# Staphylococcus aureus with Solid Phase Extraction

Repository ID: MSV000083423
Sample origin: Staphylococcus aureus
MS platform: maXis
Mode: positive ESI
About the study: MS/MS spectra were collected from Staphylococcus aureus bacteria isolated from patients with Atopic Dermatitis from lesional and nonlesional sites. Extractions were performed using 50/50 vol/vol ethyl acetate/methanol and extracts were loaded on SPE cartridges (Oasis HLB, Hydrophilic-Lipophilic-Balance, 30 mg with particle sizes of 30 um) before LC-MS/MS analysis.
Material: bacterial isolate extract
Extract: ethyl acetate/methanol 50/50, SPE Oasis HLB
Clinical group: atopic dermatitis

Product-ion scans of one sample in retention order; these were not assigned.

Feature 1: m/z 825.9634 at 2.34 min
strong (>30%): 825.967
medium (5-30%): 168.123 180.931 189.014 228.893 229.076 247.898 263.903 357.854 398.934 451.913 469.926 581.930 695.875

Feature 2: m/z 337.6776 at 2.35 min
strong (>30%): 143.118 171.112 233.125 244.126
medium (5-30%): 115.086 136.065 143.092 148.080 181.096 209.084 227.094 228.108 263.114 316.072

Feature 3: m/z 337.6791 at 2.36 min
strong (>30%): 143.117 244.130
medium (5-30%): 169.100 170.045 171.112 172.116 227.096 228.113 233.130 234.133 244.094 245.136 268.178 336.124

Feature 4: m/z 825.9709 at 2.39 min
strong (>30%): 825.964
medium (5-30%): 235.971 248.999 250.906 252.936 263.903 295.913 337.914 362.913 510.174 581.930 693.896 693.945 790.024

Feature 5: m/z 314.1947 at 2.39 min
strong (>30%): 101.073 115.087 139.095 144.014 169.137 181.135 227.100 239.138 240.114 244.126 271.103 279.080 304.169 309.206

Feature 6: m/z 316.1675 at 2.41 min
strong (>30%): 174.100 229.151 233.154 244.116 272.136
medium (5-30%): 86.092 195.106 214.158 240.134 241.185 272.109 287.921 293.871 309.192

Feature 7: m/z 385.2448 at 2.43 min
strong (>30%): 215.140 385.248
medium (5-30%): 101.069 110.070 155.080 183.152 216.143 217.121 272.159 314.167 367.230
weak (<5%): 127.084 266.126 268.165

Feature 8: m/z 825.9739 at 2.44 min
strong (>30%): 230.891 245.901 262.885 291.066 337.892 339.898 449.907 471.920 558.310 581.932 678.777 690.985 773.422 789.981

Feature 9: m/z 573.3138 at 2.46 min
strong (>30%): 217.130 573.315
medium (5-30%): 195.106 197.107 226.113 253.130 256.111 281.998 350.210 419.258 447.256 459.215 485.984 558.293

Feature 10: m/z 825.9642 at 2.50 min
strong (>30%): 825.966
medium (5-30%): 257.169 270.937 321.074 321.926 335.898 357.905 441.184 469.911 528.083 581.945 583.924 693.949 790.016

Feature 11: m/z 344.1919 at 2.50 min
strong (>30%): 202.997 211.124 234.114 241.154 244.163 260.030 271.176 283.151 332.126
medium (5-30%): 275.175

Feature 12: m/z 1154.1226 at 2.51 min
strong (>30%): 943.995 944.998
medium (5-30%): 291.146 377.359 437.015 629.321 677.936 943.838 944.056 945.962 946.004 1076.006
weak (<5%): 473.078 922.028
